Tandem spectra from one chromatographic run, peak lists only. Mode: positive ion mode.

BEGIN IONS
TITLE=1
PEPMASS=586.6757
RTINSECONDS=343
102.0693 231
124.0825 287
131.0713 77
133.0879 999
134.0912 57
144.0792 457
146.0961 164
155.1021 82
166.0926 317
168.1086 99
175.0979 72
177.1145 640
188.1056 119
210.1186 88
221.1406 223
232.1337 76
265.1707 64
305.1625 48
349.1882 62
393.2139 85
437.2433 88
481.2694 73
525.2940 77
569.3250 57
584.6622 206
584.9962 172
586.6671 891
END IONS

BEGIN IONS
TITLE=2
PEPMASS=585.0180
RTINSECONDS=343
102.0692 289
124.0828 292
131.0705 78
133.0882 999
134.0908 81
144.0789 414
146.0959 196
155.1017 99
166.0924 265
168.1091 85
175.0991 60
177.1148 721
178.1196 63
188.1053 130
190.1224 53
199.0965 51
210.1192 63
221.1418 241
265.1697 56
287.1485 54
349.1894 68
393.2139 71
437.2427 55
481.2712 78
525.2945 78
569.3253 60
END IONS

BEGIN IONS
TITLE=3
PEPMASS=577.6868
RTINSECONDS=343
89.0605 26
102.0691 407
111.0752 56
117.0936 64
124.0822 308
131.0703 69
133.0880 999
134.0914 56
135.0992 21
137.0644 30
144.0782 126
146.0960 181
155.1009 134
157.0861 23
166.0920 75
168.1087 68
174.0775 23
175.0991 50
177.1150 515
178.1183 50
188.1066 46
196.0880 25
210.1208 26
221.1419 118
254.1483 21
265.1671 28
375.2028 23
463.2630 22
569.3207 24
END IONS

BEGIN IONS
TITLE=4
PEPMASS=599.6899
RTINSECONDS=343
102.0694 149
124.0821 108
133.0878 999
134.0916 116
138.0343 139
144.0788 898
146.0956 129
166.0910 673
177.1148 827
178.1202 102
182.0614 89
188.1058 366
210.1192 270
221.1412 328
232.1326 150
254.1458 113
265.1680 130
287.1490 101
END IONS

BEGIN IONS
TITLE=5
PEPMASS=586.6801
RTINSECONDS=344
102.0680 378
117.0914 49
124.0816 283
131.0712 52
133.0868 999
134.0898 54
144.0771 444
146.0941 161
155.0988 81
166.0903 164
168.1062 62
175.0966 65
177.1134 645
178.1164 67
188.1042 133
190.1200 53
199.0951 71
210.1159 43
221.1397 160
331.1749 43
349.1877 78
393.2124 73
437.2365 99
481.2653 63
525.2895 84
569.3188 86
584.6553 116
584.9908 105
END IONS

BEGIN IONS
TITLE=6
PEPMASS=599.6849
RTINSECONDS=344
102.0683 294
124.0815 253
131.0695 95
133.0866 999
134.0898 132
144.0774 789
146.0939 173
155.0995 212
166.0912 441
168.1083 120
177.1129 938
178.1155 106
188.1043 281
199.1253 83
210.1168 186
221.1396 265
254.1428 80
331.1755 81
349.1861 90
375.2029 84
437.2390 103
525.2937 79
569.3134 97
END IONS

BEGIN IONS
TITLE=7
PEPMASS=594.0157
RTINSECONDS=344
102.0682 353
111.0737 38
117.0916 45
124.0811 306
131.0692 47
133.0866 999
134.0907 71
144.0779 319
146.0945 210
155.0993 166
166.0900 202
168.1079 68
174.0730 45
175.0959 74
177.1133 591
178.1172 57
188.1030 109
196.0872 38
199.0948 49
199.1257 46
210.1154 57
221.1406 148
232.1304 51
265.1646 42
299.1760 38
300.1859 127
437.2342 42
470.2656 37
END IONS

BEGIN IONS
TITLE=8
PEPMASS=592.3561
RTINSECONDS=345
102.0685 388
111.0729 41
113.0611 29
115.0755 27
117.0915 27
124.0815 327
131.0693 66
133.0866 999
134.0901 56
137.0633 39
144.0773 219
146.0942 222
155.0999 242
166.0905 134
168.1080 60
174.0722 30
175.0968 60
177.1134 584
178.1165 35
188.1030 89
196.0866 32
199.1256 29
210.1181 47
221.1388 120
232.1307 43
265.1633 35
299.1777 42
300.1848 76
301.1872 27
425.2683 31
END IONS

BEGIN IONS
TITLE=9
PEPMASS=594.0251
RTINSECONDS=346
102.0674 461
111.0722 61
113.0605 54
117.0913 47
124.0810 284
131.0690 59
133.0861 999
134.0886 72
144.0758 113
146.0934 158
152.0603 21
155.0984 149
166.0886 60
168.1066 34
175.0950 45
177.1117 413
178.1161 49
188.1037 51
196.0832 20
199.0903 31
199.1242 21
210.1169 24
219.1200 20
221.1395 88
232.1307 28
254.1371 25
265.1624 29
299.1748 24
300.1812 59
345.1808 24
470.2680 23
481.2574 24
END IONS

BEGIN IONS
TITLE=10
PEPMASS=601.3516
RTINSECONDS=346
102.0680 300
124.0808 204
131.0690 61
133.0857 999
134.0887 85
144.0766 438
146.0939 157
155.0987 139
166.0894 238
168.1069 69
175.0953 79
177.1120 612
178.1169 98
188.1039 183
199.0944 45
199.1250 61
210.1154 50
221.1383 186
265.1657 61
305.1566 54
349.1849 78
375.1963 66
393.2096 75
437.2338 68
481.2657 82
525.2879 76
569.3157 58
599.3256 129
599.6609 107
END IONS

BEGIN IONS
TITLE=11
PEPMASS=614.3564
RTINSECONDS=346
102.0678 262
124.0803 246
133.0859 999
144.0769 739
146.0937 181
155.0985 133
166.0897 539
168.1060 93
177.1121 839
178.1150 84
182.0591 76
188.1029 364
210.1163 159
221.1387 264
232.1289 171
254.1437 95
265.1653 82
277.0958 80
375.1993 98
393.2062 134
481.2645 77
525.2873 101
END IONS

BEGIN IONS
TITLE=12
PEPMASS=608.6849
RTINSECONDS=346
102.0671 349
111.0724 48
124.0805 280
131.0656 49
133.0858 999
134.0885 80
137.0620 38
144.0770 253
146.0930 157
152.0588 46
155.0985 234
166.0894 233
168.1065 72
174.0733 46
175.0954 46
177.1121 710
178.1160 59
188.1018 92
190.1166 39
196.0887 61
199.1254 68
210.1172 69
219.1194 39
221.1389 121
232.1275 52
254.1434 38
265.1664 44
331.1697 60
349.1810 35
393.2078 40
END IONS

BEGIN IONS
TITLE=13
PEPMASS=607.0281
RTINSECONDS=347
102.0677 355
111.0731 52
113.0583 40
115.0766 31
117.0908 39
124.0803 302
131.0693 75
133.0861 999
134.0898 43
137.0617 27
144.0765 225
146.0930 230
155.0989 179
166.0894 148
168.1073 61
174.0694 29
175.0949 78
177.1120 545
178.1142 65
188.1022 117
199.0940 39
199.1246 53
210.1154 31
221.1387 148
232.1292 34
283.1746 30
393.2128 29
437.2386 31
481.2560 30
525.2936 27
END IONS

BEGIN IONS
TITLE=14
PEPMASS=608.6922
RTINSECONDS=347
89.0595 27
102.0663 483
111.0719 57
113.0571 28
115.0749 33
117.0901 64
124.0786 322
131.0679 62
133.0843 999
134.0867 77
137.0601 21
144.0748 138
146.0917 152
155.0964 175
159.1001 26
166.0875 88
168.1048 38
175.0910 50
177.1101 533
178.1134 41
179.1184 23
188.1017 94
199.1207 44
210.1102 33
221.1340 105
222.1393 24
254.1376 25
265.1602 22
287.1402 21
393.2044 34
481.2558 22
569.3063 38
END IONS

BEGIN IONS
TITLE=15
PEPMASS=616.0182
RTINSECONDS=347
102.0658 262
124.0786 237
133.0844 999
134.0865 74
144.0747 439
146.0912 166
155.0970 113
166.0872 273
168.1030 115
175.0938 85
177.1092 641
178.1119 70
188.0990 165
199.0933 51
210.1141 66
221.1356 202
232.1262 48
265.1603 59
287.1390 50
305.1508 46
349.1783 61
393.2078 92
437.2290 105
481.2560 62
569.3108 86
613.3326 73
613.9952 158
614.3300 114
END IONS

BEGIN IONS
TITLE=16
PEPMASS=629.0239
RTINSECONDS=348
102.0660 241
124.0783 178
133.0838 999
134.0885 78
138.0296 94
144.0745 705
155.0967 118
166.0880 580
168.1038 85
177.1091 935
188.1004 373
210.1144 255
221.1334 274
232.1268 152
254.1401 127
287.1414 75
481.2529 87
525.2886 77
613.3353 96
END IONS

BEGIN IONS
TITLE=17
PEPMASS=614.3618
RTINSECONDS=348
102.0662 334
122.0627 69
124.0793 266
133.0842 999
134.0850 57
144.0749 599
146.0929 202
155.0971 138
160.0422 60
165.0778 67
166.0877 379
168.1040 111
175.0921 82
177.1096 788
178.1123 97
188.1010 256
199.1203 69
210.1147 83
221.1345 201
232.1239 86
265.1580 55
331.1686 63
393.2032 72
437.2304 98
481.2604 104
525.2808 64
569.3030 56
END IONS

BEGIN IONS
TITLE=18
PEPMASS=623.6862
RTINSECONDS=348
102.0661 189
124.0787 128
131.0682 27
133.0842 455
134.0875 35
144.0741 155
146.0917 82
155.0973 72
166.0864 85
168.1053 38
175.0934 27
177.1099 271
178.1148 26
188.1006 50
199.1204 21
210.1130 31
221.1358 67
232.1241 21
331.9495 22
393.9664 28
415.9683 27
455.9824 24
475.9889 33
477.9845 54
539.9988 136
541.0035 21
558.0131 32
622.0211 999
END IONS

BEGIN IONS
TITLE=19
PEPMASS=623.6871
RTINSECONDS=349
102.0639 283
111.0678 26
117.0870 25
124.0760 148
131.0646 22
133.0811 543
134.0841 43
144.0718 109
146.0886 130
155.0931 100
166.0831 59
174.0666 25
177.1058 376
188.0962 35
210.1082 38
221.1302 64
232.1246 23
289.9309 21
331.9449 28
351.9470 20
393.9560 33
413.9648 39
415.9569 25
419.2120 22
455.9698 41
475.9764 20
477.9730 55
539.9871 124
540.9905 45
557.9954 43
613.3247 20
622.0080 999
END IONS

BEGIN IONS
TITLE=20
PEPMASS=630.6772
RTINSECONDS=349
102.0641 270
117.0868 53
122.0554 57
124.0764 313
131.0656 88
133.0816 999
134.0840 115
144.0714 492
146.0883 211
155.0932 150
166.0836 376
168.1011 81
175.0901 78
177.1053 639
178.1092 64
188.0962 153
199.1169 76
210.1097 95
221.1294 178
232.1214 67
265.1546 62
303.1535 58
349.1735 63
393.1974 50
419.2041 60
437.2199 66
481.2469 90
569.2928 74
611.3037 55
613.3222 62
614.3265 52
628.6558 111
628.9954 174
END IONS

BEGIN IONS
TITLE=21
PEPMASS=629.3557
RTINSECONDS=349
102.0630 205
124.0759 181
133.0807 999
134.0856 98
144.0717 390
146.0884 139
155.0938 122
159.0945 53
166.0828 260
168.1008 79
175.0870 85
177.1059 531
178.1081 71
188.0963 234
190.1139 47
210.1080 67
221.1297 167
232.1178 62
254.1340 56
265.1555 45
287.1365 57
349.1698 91
393.1920 63
435.2078 51
437.2206 66
481.2416 45
525.2733 58
569.2908 50
END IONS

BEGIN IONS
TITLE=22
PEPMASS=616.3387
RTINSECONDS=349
102.0641 406
117.0874 80
124.0749 281
131.0662 69
133.0813 999
134.0852 180
144.0713 613
146.0865 226
155.0923 174
160.0404 73
166.0831 355
175.0890 127
177.1057 729
178.1104 98
188.0979 177
189.0967 70
210.1081 127
221.1294 223
232.1191 79
265.1595 103
287.1350 88
393.1935 97
437.2191 121
481.2421 112
525.2780 91
569.2879 96
613.3359 94
613.9771 83
614.3171 138
END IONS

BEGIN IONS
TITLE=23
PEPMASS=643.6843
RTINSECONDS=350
102.0630 314
124.0767 258
131.0635 77
133.0812 999
134.0851 142
144.0719 848
146.0887 288
155.0925 177
166.0836 518
168.0996 87
177.1056 939
178.1061 75
188.0960 284
190.1100 79
210.1075 182
221.1294 298
232.1209 195
254.1356 71
265.1538 157
349.1678 91
393.1962 82
437.2184 150
481.2456 72
523.2549 74
END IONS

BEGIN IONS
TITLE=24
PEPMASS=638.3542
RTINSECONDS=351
102.0626 420
111.0666 48
113.0534 46
117.0859 52
124.0748 374
131.0645 67
133.0798 999
134.0817 65
137.0552 36
144.0699 292
146.0862 237
155.0914 236
159.0948 49
166.0831 108
168.0965 55
175.0870 116
177.1035 678
178.1069 53
188.0947 78
199.1168 67
210.1064 128
221.1293 150
222.1292 32
232.1172 64
287.1320 31
309.1781 43
331.1587 37
437.2200 32
526.2692 33
569.2860 32
END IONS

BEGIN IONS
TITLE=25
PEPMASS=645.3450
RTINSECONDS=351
102.0631 333
124.0752 210
133.0798 999
134.0824 62
144.0699 431
146.0865 260
155.0899 101
166.0814 415
168.0984 101
175.0876 66
177.1046 820
178.1085 83
188.0943 249
199.1140 82
210.1062 105
221.1285 244
232.1189 71
254.1288 64
265.1541 83
287.1364 65
309.1758 59
331.1546 58
349.1676 82
393.1914 88
435.1968 65
481.2386 60
569.2886 68
643.3269 153
643.6639 169
END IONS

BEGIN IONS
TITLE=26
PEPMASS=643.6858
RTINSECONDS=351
102.0630 264
117.0843 60
124.0748 211
133.0799 999
134.0834 93
144.0704 419
146.0865 211
155.0910 98
166.0820 260
168.1000 87
175.0912 88
177.1042 876
178.1091 115
188.0951 129
190.1112 64
199.1123 92
210.1044 194
212.1225 57
219.1126 57
221.1283 200
232.1173 55
265.1574 61
287.1351 95
349.1675 64
391.1749 61
393.1952 90
419.2115 58
435.1964 55
437.2146 52
463.2310 54
525.2654 79
613.3179 65
END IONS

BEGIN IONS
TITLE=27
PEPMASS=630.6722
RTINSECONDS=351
102.0624 436
124.0742 279
133.0797 999
134.0828 92
144.0701 551
146.0862 226
155.0931 122
159.0959 90
166.0805 317
168.0992 95
177.1043 762
182.0494 97
188.0947 221
199.0816 90
199.1107 82
210.1084 93
221.1281 350
222.1309 95
232.1140 89
254.1337 117
303.1556 148
349.1685 127
375.1844 92
393.1953 97
419.2122 75
435.2103 111
628.6484 127
628.9881 120
END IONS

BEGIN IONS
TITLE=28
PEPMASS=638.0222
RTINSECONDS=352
102.0626 407
111.0635 64
113.0563 37
115.0703 39
117.0877 71
120.0752 39
122.0582 40
124.0751 222
131.0610 49
133.0795 999
134.0856 87
137.0577 46
144.0702 160
146.0876 207
147.0937 38
155.0910 208
166.0828 121
168.0961 50
175.0894 104
177.1041 490
178.1085 81
188.0944 130
190.1180 67
196.0757 44
199.1121 84
210.1088 58
221.1271 77
226.0724 39
232.1180 52
254.1322 37
265.1482 41
287.1343 33
309.1709 53
339.1470 34
END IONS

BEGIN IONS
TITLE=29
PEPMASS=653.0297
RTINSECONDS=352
102.0624 349
113.0545 34
115.0685 45
117.0857 61
124.0750 292
131.0608 51
133.0798 999
134.0843 34
137.0573 48
144.0700 199
146.0862 185
152.0522 64
155.0916 120
159.0938 48
166.0826 117
168.1000 40
175.0892 36
177.1038 440
178.1073 56
188.0931 79
190.1154 36
199.0851 33
199.1154 45
210.1058 90
221.1290 94
232.1232 32
251.0755 27
254.1316 43
265.1488 30
327.1914 37
331.1484 40
331.1945 28
393.1934 33
419.2014 27
491.8011 30
525.2709 31
END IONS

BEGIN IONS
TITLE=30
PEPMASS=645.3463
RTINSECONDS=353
102.0611 312
115.0687 100
122.0585 109
124.0732 288
131.0658 167
133.0798 999
144.0709 639
146.0873 286
155.0924 165
166.0816 554
168.0979 184
177.1041 977
178.1041 134
188.0928 337
199.1152 105
210.1047 318
221.1257 525
232.1193 111
265.1497 131
309.1724 141
349.1630 148
393.1982 120
420.2115 103
437.2155 98
481.2505 166
494.2418 121
507.2538 130
569.2889 97
604.3193 103
643.3326 265
643.6569 362
END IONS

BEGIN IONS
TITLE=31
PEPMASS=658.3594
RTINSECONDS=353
102.0630 290
111.0667 67
124.0746 343
131.0671 81
133.0794 999
144.0706 530
146.0862 245
147.0315 65
155.0908 296
160.0408 67
166.0823 390
168.0981 187
175.0860 72
177.1044 699
178.1066 124
188.0936 168
190.1096 73
210.1042 187
221.1293 279
232.1207 72
243.1086 76
254.1315 86
265.1508 105
283.1608 102
287.1361 65
349.1709 102
393.1844 98
437.2153 115
463.2213 74
481.2443 116
END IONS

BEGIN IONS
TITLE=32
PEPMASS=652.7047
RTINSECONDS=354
102.0636 509
111.0698 55
113.0562 46
115.0713 63
117.0857 60
120.0733 60
124.0749 311
131.0612 50
133.0810 999
134.0833 85
144.0728 129
146.0873 152
155.0939 156
159.0965 49
164.1005 47
166.0838 116
168.0989 60
174.0665 56
175.0921 67
177.1061 481
188.0961 195
195.1081 48
199.1170 130
210.1080 161
221.1327 177
232.1213 54
233.0577 46
265.1514 72
295.1789 49
401.2355 72
437.2211 57
474.2929 52
481.2495 44
530.3183 54
630.6608 58
648.3036 47
END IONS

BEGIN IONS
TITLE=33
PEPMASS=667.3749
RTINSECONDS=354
102.0640 352
111.0706 91
113.0556 76
115.0737 66
124.0763 361
126.0377 55
131.0636 55
132.0709 56
133.0814 999
134.0838 59
135.0938 44
144.0706 171
146.0900 164
147.0904 46
155.0922 166
159.0959 91
166.0833 153
168.1020 85
174.0699 54
175.0891 90
177.1064 674
178.1063 49
188.0963 108
190.1097 45
196.0773 58
199.1177 88
210.1086 68
221.1301 81
283.1635 80
309.1776 44
464.2602 41
622.0026 45
END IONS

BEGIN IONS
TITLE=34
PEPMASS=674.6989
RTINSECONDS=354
98.0069 78
102.0637 315
111.0672 93
122.0598 86
124.0745 235
131.0643 108
133.0818 999
134.0860 147
144.0715 884
146.0866 209
155.0917 249
160.0369 78
166.0836 231
168.0999 72
177.1068 709
178.1061 91
188.0968 211
189.0997 73
190.1137 164
199.1168 102
210.1070 219
221.1295 251
232.1183 97
233.0650 71
265.1594 71
287.1394 95
331.1642 84
347.1511 88
350.1754 80
375.1913 76
437.2179 95
481.2441 105
525.2623 74
672.6796 199
673.0114 118
674.6922 808
END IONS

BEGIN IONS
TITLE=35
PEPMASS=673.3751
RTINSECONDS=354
102.0624 171
117.0857 77
124.0778 330
131.0666 109
133.0811 999
144.0723 555
146.0909 112
155.0923 88
166.0835 315
168.0993 83
174.0659 87
175.0870 82
177.1050 681
178.1088 184
182.0531 82
188.0967 198
190.1149 121
210.1084 103
221.1302 403
232.1202 83
265.1512 125
309.1814 117
353.2109 74
437.2378 76
481.2504 89
525.2773 141
635.9832 79
END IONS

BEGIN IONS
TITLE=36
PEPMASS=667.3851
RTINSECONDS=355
102.0646 522
111.0710 72
113.0560 83
117.0881 110
120.0771 61
124.0777 225
133.0831 999
134.0865 165
137.0596 95
142.0920 62
144.0730 398
146.0913 276
155.0961 279
166.0853 295
168.1021 122
175.0772 60
177.1086 680
178.1131 166
188.0974 76
196.0781 71
210.1158 69
211.1188 66
219.1131 67
221.1304 68
254.1258 96
265.1559 65
283.1648 76
287.1399 86
309.1803 60
380.0544 65
479.2140 72
503.7054 58
505.9697 60
520.0159 70
622.0113 75
664.3297 59
END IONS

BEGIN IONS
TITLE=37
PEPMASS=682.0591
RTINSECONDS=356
102.0658 255
111.0686 62
117.0868 54
124.0781 351
127.0386 50
131.0670 100
133.0828 999
134.0854 47
139.0684 55
144.0720 149
145.0790 79
146.0896 203
155.0948 142
156.0988 60
166.0858 133
168.1049 73
174.0687 55
175.0866 96
177.1075 469
178.1119 47
179.1155 51
188.0997 92
190.1131 83
196.0848 49
210.1109 81
218.0946 65
221.1321 162
254.1334 50
276.1428 62
366.2169 58
401.2315 61
401.9330 46
459.2763 46
551.2893 59
558.0862 51
657.3627 55
END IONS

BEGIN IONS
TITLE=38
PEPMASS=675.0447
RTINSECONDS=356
75.9497 149
102.0656 253
111.0717 152
117.0871 255
124.0793 201
133.0826 999
144.0744 561
146.0900 353
155.0993 424
166.0851 422
168.0987 232
177.1077 966
178.1117 197
188.0993 320
190.1159 197
206.7745 168
210.1100 286
221.1355 424
241.0406 139
254.1437 173
265.1592 237
283.1681 196
287.1371 158
317.1530 142
435.2134 151
437.2145 185
463.4605 156
464.2476 187
525.2755 145
595.3232 156
657.3521 165
672.6951 317
673.3680 248
END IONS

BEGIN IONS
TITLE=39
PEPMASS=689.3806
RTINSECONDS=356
102.0657 216
111.0737 194
115.0749 92
117.0903 102
124.0789 278
129.0968 124
131.0660 153
133.0827 999
134.0914 96
144.0740 659
146.0876 235
155.0964 140
166.0849 409
175.0881 151
177.1086 540
182.1074 91
188.0973 281
199.1207 87
221.1345 465
222.1416 87
228.1034 143
254.1390 96
265.1545 234
287.1416 143
347.1333 88
420.9054 86
436.5030 92
437.2264 87
498.7746 100
525.2675 142
611.3232 91
638.9211 88
687.6844 100
END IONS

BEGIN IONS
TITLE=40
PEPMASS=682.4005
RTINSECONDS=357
102.0663 368
113.0582 195
124.0807 310
131.0665 210
133.0830 999
134.0841 145
144.0756 291
146.0913 126
147.0402 87
155.0980 169
159.1049 84
166.0879 109
168.1019 128
177.1084 444
178.1134 91
188.0995 201
190.1151 240
196.0845 112
199.1218 140
210.1089 200
221.1361 198
266.1621 80
308.8806 87
356.7115 80
392.9033 122
438.9266 103
439.9934 88
440.0226 113
461.3002 81
462.0203 81
482.5275 80
489.0553 92
508.3191 80
526.2939 89
549.6649 109
622.0397 110
END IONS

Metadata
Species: Homo sapiens
Instrument: maXis
Study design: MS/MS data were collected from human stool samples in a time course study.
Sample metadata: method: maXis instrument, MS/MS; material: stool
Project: Human Stool Study from Human Stool
Accession: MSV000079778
